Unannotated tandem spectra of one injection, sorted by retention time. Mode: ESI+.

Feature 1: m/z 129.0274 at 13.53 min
mz_array <- c(97.0046, 79.0131, 109.0238, 56.9422, 68.9839, 81.9617, 64.9991, 100.9294, 84.9535, 76.9968)
intensity_array <- c(100, 32, 16, 10, 9, 5, 5, 5, 4, 3)

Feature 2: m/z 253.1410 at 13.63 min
mz_array <- c(84.9604, 71.0462, 216.9385, 188.9713, 174.9553, 190.9426, 193.0820, 201.0934, 201.9025, 176.9609)
intensity_array <- c(100, 47, 35, 35, 34, 31, 26, 26, 25, 24)

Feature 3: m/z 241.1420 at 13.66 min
mz_array <- c(112.0766, 207.0307, 125.0967, 207.0158, 107.0168, 140.9248, 184.9139, 71.0497, 208.9797, 200.8810)
intensity_array <- c(100, 96, 88, 87, 72, 71, 67, 67, 66, 56)

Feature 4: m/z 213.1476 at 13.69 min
mz_array <- c(213.1463, 180.9234, 180.9579, 148.9540, 57.0698, 83.9952, 180.9970, 197.9160, 194.9424, 195.1341)
intensity_array <- c(100, 16, 15, 11, 10, 8, 4, 3, 3, 3)

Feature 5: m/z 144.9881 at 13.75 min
mz_array <- c(84.9590, 144.9884, 129.0478, 134.9970, 85.0654, 114.9663, 101.9889, 101.0086, 117.9653, 116.9568)
intensity_array <- c(100, 79, 10, 8, 6, 5, 5, 4, 2, 2)

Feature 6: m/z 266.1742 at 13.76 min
mz_array <- c(266.1726, 233.9711, 233.9939, 249.2058, 235.9447, 248.0609, 248.9259, 250.0769, 250.9901, 220.9974)
intensity_array <- c(100, 9, 9, 8, 7, 5, 5, 4, 4, 3)

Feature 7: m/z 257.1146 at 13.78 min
mz_array <- c(257.1150, 84.9598, 113.0632, 69.0681, 95.0857, 83.0838, 193.9474, 228.8948, 206.9241, 192.9418)
intensity_array <- c(100, 50, 43, 43, 42, 39, 37, 29, 29, 28)

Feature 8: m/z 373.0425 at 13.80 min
mz_array <- c(85.0638, 321.4004, 294.8788, 59.0510, 103.0061, 178.9507, 336.9578, 249.0857, 147.1165, 57.0320)
intensity_array <- c(100, 93, 48, 46, 45, 40, 40, 39, 38, 37)

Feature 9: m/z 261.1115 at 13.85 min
mz_array <- c(119.0436, 222.9126, 175.0076, 182.9847, 224.9109, 196.9430, 192.9390, 228.9402, 200.9481, 229.9879)
intensity_array <- c(100, 59, 48, 42, 38, 16, 14, 13, 12, 11)

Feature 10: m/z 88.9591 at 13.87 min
mz_array <- c(56.9427, 50.9879, 60.9578, 71.9287, 55.9333, 58.0326, 82.9601, 86.9544, 57.0675, 57.0756)
intensity_array <- c(100, 65, 58, 52, 50, 30, 25, 18, 16, 6)

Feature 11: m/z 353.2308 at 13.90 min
mz_array <- c(353.2298, 113.0596, 314.9655, 321.2029, 302.9300, 307.1985, 205.9074, 274.8821, 235.9489, 228.9068)
intensity_array <- c(100, 11, 10, 10, 9, 9, 9, 9, 8, 8)

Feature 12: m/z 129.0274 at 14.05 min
mz_array <- c(97.0036, 68.9817, 79.0148, 83.0053, 73.0292, 81.9622, 100.9327, 99.0454, 70.9828, 56.9411)
intensity_array <- c(100, 16, 14, 12, 10, 9, 6, 4, 4, 3)

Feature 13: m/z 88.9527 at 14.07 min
mz_array <- c(88.9531, 86.9524, 57.9775, 57.0706, 82.9599, 58.0087)
intensity_array <- c(100, 14, 9, 7, 5, 1)

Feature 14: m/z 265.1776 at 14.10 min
mz_array <- c(265.1788, 233.1566, 158.9965, 201.0101, 162.9749, 189.0252, 206.9153, 160.9369, 201.8893, 87.0641)
intensity_array <- c(100, 43, 31, 31, 31, 25, 23, 22, 21, 20)

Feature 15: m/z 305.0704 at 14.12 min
mz_array <- c(242.9814, 160.9902, 259.0620, 57.0347, 135.0794, 190.0811, 206.9949, 212.9685, 235.0338, 254.9350)
intensity_array <- c(100, 84, 45, 43, 35, 34, 30, 26, 24, 23)

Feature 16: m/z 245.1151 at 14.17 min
mz_array <- c(195.9551, 182.9200, 198.9842, 213.0247, 167.0214, 133.1062, 196.9447, 182.9864, 84.9584, 154.1291)
intensity_array <- c(100, 75, 74, 64, 59, 49, 47, 45, 40, 40)

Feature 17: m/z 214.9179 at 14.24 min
mz_array <- c(84.9594, 140.9183, 57.0687, 182.9367, 138.9716, 158.9270, 152.9943, 214.9203, 182.9590, 88.9747)
intensity_array <- c(100, 91, 26, 21, 18, 17, 16, 16, 14, 12)

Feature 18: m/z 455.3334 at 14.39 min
mz_array <- c(239.1626, 107.9691, 395.1797, 377.9802, 211.0234, 240.0594, 344.0771, 437.5195, 123.1181, 84.9597)
intensity_array <- c(100, 13, 10, 9, 9, 8, 7, 7, 7, 7)

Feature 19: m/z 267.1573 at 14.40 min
mz_array <- c(192.9671, 267.1541, 205.0947, 195.1408, 95.0843, 190.9652, 216.9415, 188.9632, 74.9251, 169.0962)
intensity_array <- c(100, 87, 75, 74, 56, 31, 28, 24, 22, 19)

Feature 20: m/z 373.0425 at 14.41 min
mz_array <- c(267.1620, 181.9285, 86.0952, 183.1061, 295.1925, 159.1142, 138.0994, 95.0881, 289.8755, 88.9780)
intensity_array <- c(100, 70, 62, 57, 50, 43, 42, 42, 39, 35)

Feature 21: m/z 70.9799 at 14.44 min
mz_array <- c(71.0493, 70.9801, 71.3432, 71.1223, 71.0920, 71.4323, 71.0862, 71.0129)
intensity_array <- c(100, 45, 3, 2, 2, 2, 1, 1)

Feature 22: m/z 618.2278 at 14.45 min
mz_array <- c(618.2286, 59.0493, 138.1241, 181.0827, 368.8271, 482.1682, 503.0021, 67.0537, 146.9804, 432.9762)
intensity_array <- c(100, 31, 13, 13, 13, 13, 13, 13, 12, 10)

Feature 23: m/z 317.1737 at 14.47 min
mz_array <- c(285.1475, 84.9599, 239.1464, 299.1546, 153.1109, 299.1269, 204.9828, 243.1520, 205.1229, 131.0019)
intensity_array <- c(100, 46, 41, 34, 32, 29, 26, 26, 25, 24)

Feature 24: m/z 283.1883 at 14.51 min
mz_array <- c(251.1633, 224.9584, 71.0836, 93.0694, 265.1752, 190.9401, 250.9445, 254.9375, 232.9396, 55.0537)
intensity_array <- c(100, 40, 40, 35, 33, 19, 17, 17, 16, 15)

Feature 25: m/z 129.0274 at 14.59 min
mz_array <- c(129.0301, 97.0053, 68.9816, 100.9322, 101.0067, 85.0245, 105.9722, 84.9621, 109.0238, 96.9367)
intensity_array <- c(100, 18, 14, 8, 6, 3, 3, 2, 2, 2)

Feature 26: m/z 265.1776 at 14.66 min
mz_array <- c(265.1790, 233.0349, 256.1199, 214.9183, 249.9667, 233.0605, 200.9362, 232.8919, 246.9598, 248.9505)
intensity_array <- c(100, 13, 11, 9, 8, 7, 6, 6, 5, 5)

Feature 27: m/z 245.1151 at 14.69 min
mz_array <- c(226.9636, 227.2012, 115.0926, 164.1551, 71.0495, 154.8987, 190.9265, 74.9269, 184.1054, 198.9145)
intensity_array <- c(100, 96, 74, 57, 48, 45, 45, 42, 26, 21)

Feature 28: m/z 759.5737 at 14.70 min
mz_array <- c(759.5720, 184.0747, 708.6850, 391.3656, 736.6344, 727.0735, 742.0948, 585.3339, 736.9590, 663.3885)
intensity_array <- c(100, 12, 4, 2, 2, 2, 2, 2, 1, 1)

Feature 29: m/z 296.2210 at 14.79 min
mz_array <- c(296.2203, 111.0810, 245.9907, 278.2049, 220.1414, 57.0703, 157.0924, 233.1558, 84.9585, 253.1085)
intensity_array <- c(100, 13, 8, 6, 5, 4, 4, 3, 3, 3)

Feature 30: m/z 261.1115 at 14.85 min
mz_array <- c(197.0852, 261.1108, 171.0143, 141.0870, 142.1270, 71.0822, 163.1078, 159.0810, 86.0621, 57.0336)
intensity_array <- c(100, 21, 10, 9, 8, 7, 7, 6, 5, 5)

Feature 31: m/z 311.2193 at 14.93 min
mz_array <- c(311.2214, 278.9818, 243.1369, 245.1823, 223.0135, 278.9207, 139.1456, 280.0849, 195.1404, 121.0994)
intensity_array <- c(100, 14, 5, 5, 5, 4, 4, 3, 2, 2)

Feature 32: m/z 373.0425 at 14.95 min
mz_array <- c(295.1955, 267.1655, 137.0625, 340.2332, 277.2047, 86.0942, 81.0714, 322.9749, 281.0293, 71.0836)
intensity_array <- c(100, 69, 34, 31, 31, 28, 23, 23, 22, 21)

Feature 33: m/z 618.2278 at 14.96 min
mz_array <- c(618.2255, 566.3155, 117.0893, 57.0684, 210.0836, 525.8651, 234.0099, 601.4073, 502.3195, 64.9767)
intensity_array <- c(100, 38, 38, 35, 23, 22, 18, 18, 18, 16)

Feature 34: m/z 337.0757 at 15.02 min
mz_array <- c(337.0765, 57.0692, 95.0870, 81.0719, 272.9222, 69.0652, 290.9507, 333.1402, 301.2091, 305.2027)
intensity_array <- c(100, 23, 21, 13, 13, 12, 12, 11, 11, 10)

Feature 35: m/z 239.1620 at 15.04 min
mz_array <- c(59.0493, 105.0344, 162.9422, 95.0112, 82.0735, 188.9864, 181.0649, 206.9518, 239.1624, 189.9678)
intensity_array <- c(100, 81, 51, 45, 41, 36, 36, 31, 31, 26)

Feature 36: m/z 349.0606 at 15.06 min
mz_array <- c(301.0181, 289.0889, 211.1463, 317.1688, 61.0401, 163.1140, 331.1852, 187.1490, 70.0367, 244.8461)
intensity_array <- c(100, 80, 75, 73, 67, 63, 56, 51, 48, 46)

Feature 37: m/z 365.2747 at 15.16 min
mz_array <- c(365.2794, 333.1357, 348.3166, 356.3870, 333.1894, 332.9444, 356.1901, 347.9324, 347.2152, 305.0661)
intensity_array <- c(100, 3, 3, 2, 2, 2, 1, 1, 1, 1)

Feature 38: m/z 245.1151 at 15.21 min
mz_array <- c(213.0228, 183.0098, 130.0458, 81.0713, 88.9768, 194.9266, 213.0002, 153.0017, 200.1084, 180.9640)
intensity_array <- c(100, 98, 81, 47, 47, 40, 30, 26, 23, 23)

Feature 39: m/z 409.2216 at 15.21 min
mz_array <- c(409.2201, 57.0683, 317.2007, 363.2117, 89.0600, 359.1713, 85.0481, 253.1152, 341.1820, 195.0959)
intensity_array <- c(100, 22, 13, 11, 11, 10, 9, 9, 9, 8)

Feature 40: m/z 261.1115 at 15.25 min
mz_array <- c(261.1115, 197.0819, 57.0707, 123.1152, 171.0054, 211.0364, 243.1728, 225.0257, 197.0318, 129.0892)
intensity_array <- c(100, 78, 76, 56, 43, 42, 38, 37, 36, 28)

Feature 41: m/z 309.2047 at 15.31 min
mz_array <- c(309.2073, 291.1865, 152.0327, 245.9949, 215.9346, 165.0913, 245.1023, 232.9496, 229.8933, 173.0951)
intensity_array <- c(100, 17, 14, 11, 9, 8, 7, 5, 4, 4)

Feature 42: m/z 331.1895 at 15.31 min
mz_array <- c(331.1874, 99.1162, 295.2261, 138.0988, 62.9812, 85.0977, 287.1506, 207.0327, 313.1708, 227.0569)
intensity_array <- c(100, 27, 21, 18, 16, 15, 14, 13, 10, 9)

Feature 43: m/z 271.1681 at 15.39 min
mz_array <- c(271.1703, 84.9585, 113.0965, 81.0716, 119.0843, 193.1587, 201.1656, 82.0719, 215.1808, 83.0832)
intensity_array <- c(100, 79, 72, 52, 51, 49, 31, 29, 25, 25)

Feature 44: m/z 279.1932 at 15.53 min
mz_array <- c(149.0224, 214.9173, 279.1914, 244.9532, 64.9770, 147.0752, 167.0329, 215.9408, 113.0463, 166.0545)
intensity_array <- c(100, 45, 34, 25, 13, 11, 10, 10, 9, 9)

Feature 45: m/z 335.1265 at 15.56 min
mz_array <- c(335.1243, 211.1015, 90.9752, 91.0529, 127.1140, 88.9763, 305.0361, 59.0665, 289.0054, 249.1281)
intensity_array <- c(100, 15, 14, 12, 9, 9, 8, 7, 6, 6)

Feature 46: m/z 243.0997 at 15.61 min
mz_array <- c(83.0882, 166.9405, 211.0991, 224.9429, 192.9422, 56.9628, 202.2192, 109.1000, 190.9383, 57.0348)
intensity_array <- c(100, 74, 57, 48, 45, 29, 29, 27, 26, 25)

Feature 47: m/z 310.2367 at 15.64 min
mz_array <- c(310.2350, 292.1964, 149.0210, 123.1136, 163.1475, 260.0338, 182.9101, 251.1937, 140.9841, 166.1213)
intensity_array <- c(100, 12, 11, 11, 7, 6, 5, 4, 4, 3)

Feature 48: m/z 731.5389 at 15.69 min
mz_array <- c(731.5336, 335.1251, 184.0737, 717.1405, 700.1862, 708.6513, 713.5126, 313.2766, 335.8715, 363.3282)
intensity_array <- c(100, 31, 4, 3, 2, 1, 1, 1, 1, 1)

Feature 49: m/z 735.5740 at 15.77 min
mz_array <- c(184.0736, 185.0765, 735.5740, 86.0956, 663.0057)
intensity_array <- c(100, 15, 11, 3, 3)

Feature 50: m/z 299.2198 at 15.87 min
mz_array <- c(299.2211, 211.1456, 202.1082, 125.1343, 191.8957, 267.1614, 57.0703, 99.1352, 173.1347, 216.9397)
intensity_array <- c(100, 15, 8, 7, 7, 6, 6, 5, 5, 5)

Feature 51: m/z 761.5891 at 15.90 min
mz_array <- c(184.0731, 185.0753, 761.5881, 86.0969)
intensity_array <- c(100, 11, 11, 2)

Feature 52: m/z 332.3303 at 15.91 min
mz_array <- c(332.3311, 300.9287, 75.0417, 182.1545, 149.0573, 315.2581, 300.8795, 315.1239, 193.1975, 250.9191)
intensity_array <- c(100, 6, 5, 5, 4, 4, 4, 3, 3, 3)

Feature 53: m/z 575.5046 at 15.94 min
mz_array <- c(575.5053, 552.8363, 558.8439, 495.1524, 569.1911, 543.8511, 137.1349, 262.1169, 572.3761, 309.1996)
intensity_array <- c(100, 3, 3, 2, 2, 1, 1, 1, 1, 1)

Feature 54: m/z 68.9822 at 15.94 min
mz_array <- c(69.0309, 69.0529, 69.0615)
intensity_array <- c(100, 12, 4)

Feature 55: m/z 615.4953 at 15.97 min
mz_array <- c(615.4956, 90.9756, 80.9481, 133.1007, 583.3476, 347.2932, 296.1852, 178.9889, 537.7913, 364.8669)
intensity_array <- c(100, 6, 5, 5, 5, 5, 5, 4, 4, 3)

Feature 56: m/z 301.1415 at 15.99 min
mz_array <- c(301.1447, 236.9225, 223.7230)
intensity_array <- c(100, 11, 8)

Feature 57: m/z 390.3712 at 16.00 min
mz_array <- c(390.3722, 303.2175, 279.1629, 373.7432, 373.6582, 381.7753, 372.3335, 313.2381, 374.7182, 358.0784)
intensity_array <- c(100, 8, 5, 4, 4, 3, 3, 3, 2, 1)

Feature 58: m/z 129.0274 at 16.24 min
mz_array <- c(97.0039, 68.9823, 85.0111, 84.9590, 76.9996, 69.0677, 79.0128, 100.9331, 55.0529, 96.8957)
intensity_array <- c(100, 27, 11, 11, 11, 9, 9, 9, 8, 6)

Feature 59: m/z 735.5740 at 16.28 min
mz_array <- c(184.0738, 185.0763, 735.5694, 86.0952, 104.1071)
intensity_array <- c(100, 13, 10, 4, 3)

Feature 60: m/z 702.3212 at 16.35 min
mz_array <- c(702.3226, 59.0511, 83.0554, 149.1347, 355.0667, 337.2771, 73.0265, 71.0857, 512.4166, 561.5224)
intensity_array <- c(100, 31, 24, 22, 22, 21, 19, 19, 17, 16)

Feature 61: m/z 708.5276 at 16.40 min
mz_array <- c(184.0733, 185.0758, 663.4509, 551.3331, 607.3909, 186.0794, 134.0881, 439.2007, 608.3885, 495.2660)
intensity_array <- c(100, 24, 18, 12, 11, 7, 5, 5, 4, 4)

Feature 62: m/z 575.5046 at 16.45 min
mz_array <- c(575.5041, 560.1895, 567.2445, 233.1751, 135.1180, 67.0561, 283.2194, 399.7621, 573.0347, 81.9655)
intensity_array <- c(100, 3, 2, 1, 1, 1, 1, 1, 1, 1)

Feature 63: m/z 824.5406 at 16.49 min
mz_array <- c(824.5380, 756.5493, 822.2758, 801.8380, 427.3267, 802.0815, 811.6588, 816.2758, 504.3431, 658.1420)
intensity_array <- c(100, 9, 8, 3, 3, 3, 2, 2, 2, 2)

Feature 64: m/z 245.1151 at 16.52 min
mz_array <- c(81.0693, 183.0123, 115.0527, 213.0189, 153.0040, 84.9592, 141.9193, 123.1159)
intensity_array <- c(100, 86, 68, 60, 55, 42, 20, 5)

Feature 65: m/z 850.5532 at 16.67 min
mz_array <- c(782.5669, 453.4793, 397.4148, 723.4929, 454.4815, 599.4990, 425.4467, 146.9813, 783.5651, 86.0975)
intensity_array <- c(100, 45, 21, 15, 15, 14, 11, 10, 9, 9)

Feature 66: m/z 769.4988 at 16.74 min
mz_array <- c(769.4984, 756.5564, 571.4659, 628.5406, 746.5592, 757.4570, 184.0735, 757.5634, 758.5641, 574.4810)
intensity_array <- c(100, 4, 2, 2, 2, 2, 2, 2, 1, 1)

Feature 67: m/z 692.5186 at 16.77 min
mz_array <- c(184.0730, 692.5155, 551.4991, 397.4100, 302.0819, 525.4122, 307.0819, 614.8419, 231.1072, 57.0336)
intensity_array <- c(100, 96, 14, 5, 5, 4, 4, 4, 4, 4)

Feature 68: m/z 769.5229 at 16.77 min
mz_array <- c(756.5482, 757.5445, 758.5581, 757.6266, 747.1824, 761.5612, 513.2550, 575.4925, 754.5331, 721.4691)
intensity_array <- c(100, 60, 33, 27, 25, 21, 18, 18, 13, 13)

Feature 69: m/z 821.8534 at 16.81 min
mz_array <- c(821.8536, 397.4154, 425.4458, 57.0682, 242.2814, 780.5436, 502.3259, 790.4802, 798.5222, 426.3643)
intensity_array <- c(100, 6, 6, 5, 3, 2, 2, 2, 1, 1)

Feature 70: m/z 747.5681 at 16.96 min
mz_array <- c(747.5739, 575.5015, 184.0778, 503.4905, 313.2705, 549.4622, 714.8964, 562.5328, 185.0783, 645.6985)
intensity_array <- c(100, 15, 3, 2, 2, 2, 2, 2, 2, 2)

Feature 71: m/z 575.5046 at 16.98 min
mz_array <- c(575.5049, 321.2407, 406.7492, 569.9551, 568.1379, 532.1979, 511.8705, 558.5298, 553.2407, 331.8237)
intensity_array <- c(100, 2, 2, 2, 1, 1, 1, 1, 1, 1)

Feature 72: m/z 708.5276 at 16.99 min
mz_array <- c(184.0735, 607.3907, 663.4521, 185.0767, 551.3282, 186.0793, 57.0663, 86.0920, 495.2672, 618.5118)
intensity_array <- c(100, 27, 22, 21, 19, 11, 6, 6, 5, 4)

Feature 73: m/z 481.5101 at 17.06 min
mz_array <- c(481.5088, 270.3164, 186.2201, 214.2530, 99.1185, 58.0656, 283.1781, 421.7276, 242.2845, 345.2294)
intensity_array <- c(100, 11, 5, 4, 2, 2, 1, 1, 1, 1)

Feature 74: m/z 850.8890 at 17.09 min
mz_array <- c(425.4461, 426.4486, 782.5654, 783.5707, 723.4977, 146.9813, 228.0813, 577.5143, 426.3462, 186.2206)
intensity_array <- c(100, 86, 77, 27, 16, 10, 8, 7, 6, 6)

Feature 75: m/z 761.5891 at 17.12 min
mz_array <- c(184.0741, 761.5901, 185.0764)
intensity_array <- c(100, 13, 10)

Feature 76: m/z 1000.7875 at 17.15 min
mz_array <- c(663.4550, 607.3935, 551.3292, 469.3276, 522.5975, 495.2698, 359.1870, 552.3319, 843.1345, 470.3338)
intensity_array <- c(100, 98, 51, 11, 10, 9, 9, 8, 8, 7)

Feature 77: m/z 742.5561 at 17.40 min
mz_array <- c(742.5468, 601.5222, 146.9819, 733.7134, 729.5175, 639.0814, 728.5159, 731.0695, 733.4955, 591.7997)
intensity_array <- c(100, 2, 2, 2, 1, 1, 1, 1, 1, 1)

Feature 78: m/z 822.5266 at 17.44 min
mz_array <- c(822.5256, 754.5298, 797.2462, 792.0577, 441.2707, 773.4305, 119.0879, 800.2463, 709.6556, 762.0026)
intensity_array <- c(100, 6, 4, 4, 3, 2, 2, 2, 1, 1)

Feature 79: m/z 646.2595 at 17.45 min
mz_array <- c(646.2563, 86.0944, 134.0839, 89.0578, 237.0780, 264.2725, 460.2832, 485.3744, 313.0865, 86.1038)
intensity_array <- c(100, 39, 36, 35, 34, 34, 31, 28, 27, 26)

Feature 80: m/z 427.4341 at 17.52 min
mz_array <- c(427.4338, 339.3458, 395.4087, 411.7597, 297.3023, 396.4001, 157.1054, 143.0824, 378.9930, 395.9626)
intensity_array <- c(100, 14, 13, 3, 2, 2, 2, 1, 1, 1)

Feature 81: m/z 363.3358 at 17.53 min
mz_array <- c(363.3369, 89.0601, 57.0724, 274.9323, 344.1407, 281.9794, 285.9799, 317.1439, 353.0415, 332.0360)
intensity_array <- c(100, 20, 12, 9, 9, 7, 5, 3, 2, 1)

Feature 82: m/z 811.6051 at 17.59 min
mz_array <- c(811.6043, 184.0721, 185.0758, 741.9760, 755.5287, 536.8798, 808.5765)
intensity_array <- c(100, 10, 2, 1, 1, 1, 1)

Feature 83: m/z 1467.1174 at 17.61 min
mz_array <- c(1467.1196, 184.0735, 734.5692, 732.5529, 735.5754, 733.5597, 706.5413, 707.5458, 761.5844, 736.5864)
intensity_array <- c(100, 86, 38, 26, 19, 13, 12, 5, 4, 3)

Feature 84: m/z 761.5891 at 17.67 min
mz_array <- c(184.0739, 761.5915, 185.0780, 184.1250)
intensity_array <- c(100, 16, 11, 2)

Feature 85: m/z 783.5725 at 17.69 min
mz_array <- c(184.0737, 783.5703, 185.0776, 146.9827, 724.5007, 86.0956, 600.5052, 578.5226)
intensity_array <- c(100, 26, 18, 8, 8, 5, 5, 3)

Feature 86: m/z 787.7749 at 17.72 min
mz_array <- c(391.3669, 419.3983, 184.0729, 185.0760, 420.3993, 104.1065, 603.5368)
intensity_array <- c(100, 93, 40, 6, 4, 3, 2)

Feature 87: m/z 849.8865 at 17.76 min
mz_array <- c(481.5110, 369.3836, 453.4792, 397.4156, 481.2849, 355.0704, 478.3275, 376.0058, 482.5076, 370.3820)
intensity_array <- c(100, 93, 81, 66, 14, 11, 10, 9, 8, 8)

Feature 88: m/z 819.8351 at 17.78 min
mz_array <- c(423.4325, 397.4157, 130.1570, 398.4166, 421.3998, 268.0231, 479.3302, 184.0743, 420.3991, 413.3983)
intensity_array <- c(100, 98, 12, 10, 9, 8, 8, 8, 8, 7)

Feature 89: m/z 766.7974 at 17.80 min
mz_array <- c(369.3846, 398.4210, 370.3900, 397.4177, 625.5150, 184.0689, 86.0948, 186.2242, 371.3857, 197.1297)
intensity_array <- c(100, 80, 78, 74, 10, 10, 8, 6, 5, 5)

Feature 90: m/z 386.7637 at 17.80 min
mz_array <- c(295.1949, 86.0956, 293.1797, 296.1971, 323.2264, 124.9978, 294.1800, 163.0111, 181.0259, 222.0210)
intensity_array <- c(100, 22, 21, 19, 15, 6, 5, 4, 4, 4)

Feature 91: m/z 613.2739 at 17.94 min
mz_array <- c(578.5260, 340.2978, 339.2900, 57.0678, 262.1238, 577.5214, 204.0896, 258.2489, 69.0726, 484.8833)
intensity_array <- c(100, 77, 73, 36, 29, 25, 24, 22, 21, 20)

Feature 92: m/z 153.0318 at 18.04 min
mz_array <- c(153.0319, 120.9783, 135.0233, 88.9514, 143.9419, 120.9564, 121.0058, 92.9483, 121.0437)
intensity_array <- c(100, 31, 12, 9, 8, 8, 8, 2, 2)

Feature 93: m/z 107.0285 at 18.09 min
mz_array <- c(107.0289, 77.0164, 74.9317, 97.9565, 89.0190, 93.0148, 85.0128, 78.9239, 68.9806, 75.0274)
intensity_array <- c(100, 25, 22, 13, 8, 6, 5, 3, 1, 1)

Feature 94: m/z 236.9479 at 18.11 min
mz_array <- c(236.9489, 204.9604, 204.9943, 190.9400, 218.9594, 220.9758, 200.9610, 172.9317, 204.8850, 204.9040)
intensity_array <- c(100, 20, 15, 9, 7, 7, 6, 6, 6, 4)

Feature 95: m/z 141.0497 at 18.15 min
mz_array <- c(79.0128, 76.9287, 76.9976, 108.9513, 107.0095, 109.0248, 83.0151, 96.9279, 106.9884, 68.9818)
intensity_array <- c(100, 33, 30, 14, 12, 11, 10, 9, 7, 6)

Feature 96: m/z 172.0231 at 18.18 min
mz_array <- c(172.0244, 154.0323, 155.9499, 85.0138, 127.9785, 164.9517, 139.9548, 112.0340, 94.9623, 125.9836)
intensity_array <- c(100, 17, 9, 7, 7, 5, 4, 3, 2, 2)

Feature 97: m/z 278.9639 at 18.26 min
mz_array <- c(214.9192, 214.9420, 84.9608, 242.9431, 232.9525, 246.9612, 170.9267, 201.0029, 232.9788, 190.9008)
intensity_array <- c(100, 59, 53, 44, 41, 34, 29, 24, 23, 20)

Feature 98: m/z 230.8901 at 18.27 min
mz_array <- c(198.9406, 230.8899, 221.9150, 84.9594, 212.9983, 198.9813, 214.9859, 186.9010, 201.0105, 180.9693)
intensity_array <- c(100, 78, 13, 11, 11, 9, 8, 7, 6, 5)

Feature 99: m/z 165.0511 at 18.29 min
mz_array <- c(132.9583, 165.0497, 147.0395, 132.9028, 88.9780, 84.9575, 100.9312, 155.9419, 88.9670, 147.0207)
intensity_array <- c(100, 97, 25, 19, 10, 10, 9, 8, 8, 6)

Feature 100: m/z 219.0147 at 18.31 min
mz_array <- c(142.9829, 168.9915, 84.9591, 154.9749, 186.9998, 200.9606, 170.9237, 111.0256, 171.0057, 88.9523)
intensity_array <- c(100, 99, 85, 48, 43, 37, 30, 27, 26, 19)

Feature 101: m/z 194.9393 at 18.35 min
mz_array <- c(84.9600, 147.0216, 177.0328, 148.9568, 163.0143, 118.9496, 130.9462, 174.9530, 143.9263, 58.9580)
intensity_array <- c(100, 24, 21, 15, 10, 9, 8, 7, 6, 5)

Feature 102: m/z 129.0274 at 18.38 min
mz_array <- c(97.0050, 84.9591, 83.0096, 79.0132, 56.9426, 94.9888, 68.9825, 109.0226, 56.0574, 81.9497)
intensity_array <- c(100, 33, 31, 27, 24, 24, 19, 9, 9, 5)

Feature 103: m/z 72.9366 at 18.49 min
mz_array <- c(55.9342, 72.9371, 58.9658, 55.0538, 59.5915, 61.4869, 56.1135)
intensity_array <- c(100, 95, 20, 12, 10, 5, 3)

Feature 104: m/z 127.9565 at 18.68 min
mz_array <- c(81.9500, 84.9574, 118.9371, 79.9460, 68.9417, 71.9267, 99.9332, 99.9639, 102.9598, 100.9321)
intensity_array <- c(100, 72, 53, 52, 49, 41, 34, 29, 26, 16)

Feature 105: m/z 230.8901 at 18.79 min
mz_array <- c(84.9597, 156.8907, 212.9460, 182.9341, 186.8994, 180.9733, 198.9412, 152.9040, 112.9001, 182.9865)
intensity_array <- c(100, 96, 27, 25, 17, 16, 13, 8, 7, 7)

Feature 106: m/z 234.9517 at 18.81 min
mz_array <- c(216.9395, 170.9375, 196.9398, 179.9034, 177.8985, 207.8828, 172.8664, 192.9378, 225.8625, 202.9191)
intensity_array <- c(100, 46, 34, 32, 30, 23, 19, 18, 17, 16)

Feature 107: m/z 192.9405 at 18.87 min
mz_array <- c(84.9600, 174.9524, 128.9417, 192.9411, 126.9711, 112.9646, 131.0084, 165.0136, 160.9859, 172.9360)
intensity_array <- c(100, 27, 20, 15, 15, 14, 13, 12, 8, 7)

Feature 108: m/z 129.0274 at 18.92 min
mz_array <- c(97.0045, 56.9421, 84.9591, 79.0138, 85.0139, 82.9632, 83.0079, 100.9294, 72.9356, 82.9838)
intensity_array <- c(100, 47, 37, 23, 12, 12, 10, 10, 8, 5)

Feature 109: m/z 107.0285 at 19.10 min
mz_array <- c(75.0026, 88.9532, 59.0072, 60.9878, 105.0123, 77.0155, 74.9293, 56.9601, 75.0364, 75.0485)
intensity_array <- c(100, 71, 64, 23, 10, 9, 7, 3, 2, 2)

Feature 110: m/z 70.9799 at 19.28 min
mz_array <- c(71.0494, 70.9807, 71.0878, 71.2415)
intensity_array <- c(100, 24, 6, 2)

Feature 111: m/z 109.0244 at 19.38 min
mz_array <- c(109.0237, 79.0140, 80.9945, 99.9552, 60.9869, 90.9796, 76.9955, 107.0086)
intensity_array <- c(100, 27, 18, 11, 9, 7, 6, 5)

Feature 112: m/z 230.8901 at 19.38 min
mz_array <- c(230.8902, 198.9422, 198.9874, 186.9898, 186.9029, 212.9460, 212.8987, 212.9970, 213.8905, 180.9692)
intensity_array <- c(100, 38, 33, 33, 27, 22, 20, 17, 15, 11)

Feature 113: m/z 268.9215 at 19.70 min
mz_array <- c(250.9127, 204.9058, 218.9382, 190.9284, 222.9187, 218.8763, 206.9235, 214.9416, 232.9357, 156.9892)
intensity_array <- c(100, 93, 52, 36, 24, 23, 22, 22, 19, 18)

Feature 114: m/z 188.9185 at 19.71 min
mz_array <- c(188.9177, 170.9876, 179.9389, 144.9259, 140.9610, 152.9799, 142.9471, 143.0072, 156.9969, 135.9397)
intensity_array <- c(100, 86, 19, 13, 13, 11, 10, 7, 7, 7)

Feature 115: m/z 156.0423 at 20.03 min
mz_array <- c(78.9837, 62.9817, 120.0084, 95.0080, 124.0098, 112.0502, 107.9520, 84.9610, 85.9595, 138.9587)
intensity_array <- c(100, 42, 40, 36, 35, 35, 30, 30, 28, 27)

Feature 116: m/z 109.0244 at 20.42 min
mz_array <- c(109.0241, 79.0141, 76.9991, 84.9583, 91.0228, 80.9905)
intensity_array <- c(100, 20, 15, 12, 9, 6)

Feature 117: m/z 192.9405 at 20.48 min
mz_array <- c(192.9386, 146.9351, 174.9812, 128.9665, 129.0017, 175.0243, 157.9583, 84.9550, 183.9369, 146.9728)
intensity_array <- c(100, 25, 18, 17, 17, 17, 11, 8, 4, 3)

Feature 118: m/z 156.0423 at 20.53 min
mz_array <- c(89.9690, 156.0431, 112.0507, 118.9197, 91.9465, 124.0056, 96.9976, 78.9823, 90.0131)
intensity_array <- c(100, 56, 30, 19, 19, 14, 11, 6, 3)

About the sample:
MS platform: 6545 Q-TOF LC/MS
Study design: Bronchoalveolar lavage fluid from mice with or without induced acute respiratory distress syndrome was analysed by untargeted metabolomics. ARDS mice were treated with engineered extracellular vesicles carrying IL-10 or IL-4, and compared with sham-treated and LPS-only mice and with healthy controls.
Run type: blank
Project: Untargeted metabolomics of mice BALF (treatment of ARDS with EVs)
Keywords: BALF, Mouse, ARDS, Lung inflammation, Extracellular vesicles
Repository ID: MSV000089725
